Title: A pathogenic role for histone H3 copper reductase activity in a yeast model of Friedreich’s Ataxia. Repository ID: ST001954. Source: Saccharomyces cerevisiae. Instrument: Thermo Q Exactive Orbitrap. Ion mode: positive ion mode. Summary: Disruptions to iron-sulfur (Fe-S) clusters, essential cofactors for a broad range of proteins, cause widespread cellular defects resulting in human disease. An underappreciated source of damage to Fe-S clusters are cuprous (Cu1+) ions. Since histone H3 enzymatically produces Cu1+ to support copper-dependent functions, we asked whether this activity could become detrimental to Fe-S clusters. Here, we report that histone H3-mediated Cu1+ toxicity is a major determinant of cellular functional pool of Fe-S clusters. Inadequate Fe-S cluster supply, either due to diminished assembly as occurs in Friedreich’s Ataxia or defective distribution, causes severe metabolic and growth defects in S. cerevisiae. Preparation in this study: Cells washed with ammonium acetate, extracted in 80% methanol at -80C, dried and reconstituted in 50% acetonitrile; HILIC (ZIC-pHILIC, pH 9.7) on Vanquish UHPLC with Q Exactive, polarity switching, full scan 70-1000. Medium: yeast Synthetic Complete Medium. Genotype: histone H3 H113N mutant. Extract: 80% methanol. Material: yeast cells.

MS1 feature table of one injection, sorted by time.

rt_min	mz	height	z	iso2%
3.86	461.2106	2.3e5	-	-
3.86	154.0864	2.0e5	-	-
3.86	246.1145	1.8e5	-	-
3.86	136.0395	1.7e5	-	-
3.86	221.0590	1.1e5	-	-
3.86	268.0849	1.0e5	-	-
3.86	512.2464	9.8e4	-	-
3.86	196.0582	7.7e4	-	-
3.86	264.1442	6.6e4	-	-
3.90	114.0553	1.5e6	1	-
3.90	401.1142	1.1e6	1	-
3.90	146.0812	1.1e6	-	-
3.90	132.0657	9.5e5	1	-
3.90	191.0485	8.4e5	-	-
3.90	220.1068	4.7e5	-	-
3.90	220.0840	3.9e5	-	-
3.90	220.2034	2.5e5	-	-
3.90	258.0739	2.2e5	-	-
3.90	394.2184	2.1e5	-	-
3.90	323.1812	1.7e5	-	-
3.90	220.1037	1.5e5	-	-
3.90	218.6807	1.3e5	-	-
3.90	243.1034	1.3e5	-	-
3.90	135.0306	1.3e5	-	-
3.90	283.0715	1.3e5	-	-
3.90	123.0784	1.3e5	-	-
3.90	245.1755	1.1e5	-	-
3.90	312.1821	9.0e4	-	-
3.90	138.0548	8.6e4	-	-
3.90	249.1348	5.7e4	-	-
3.96	202.1075	7.1e5	1	-
3.96	103.0545	5.2e5	-	-
3.96	267.0975	4.0e5	-	-
3.96	312.1916	3.9e5	-	-
3.96	215.0818	3.1e5	-	-
3.96	238.1676	2.7e5	-	-
3.96	184.0967	2.5e5	-	-
3.96	231.1128	2.5e5	-	-
3.96	288.1553	1.6e5	-	-
3.96	178.0535	1.5e5	-	-
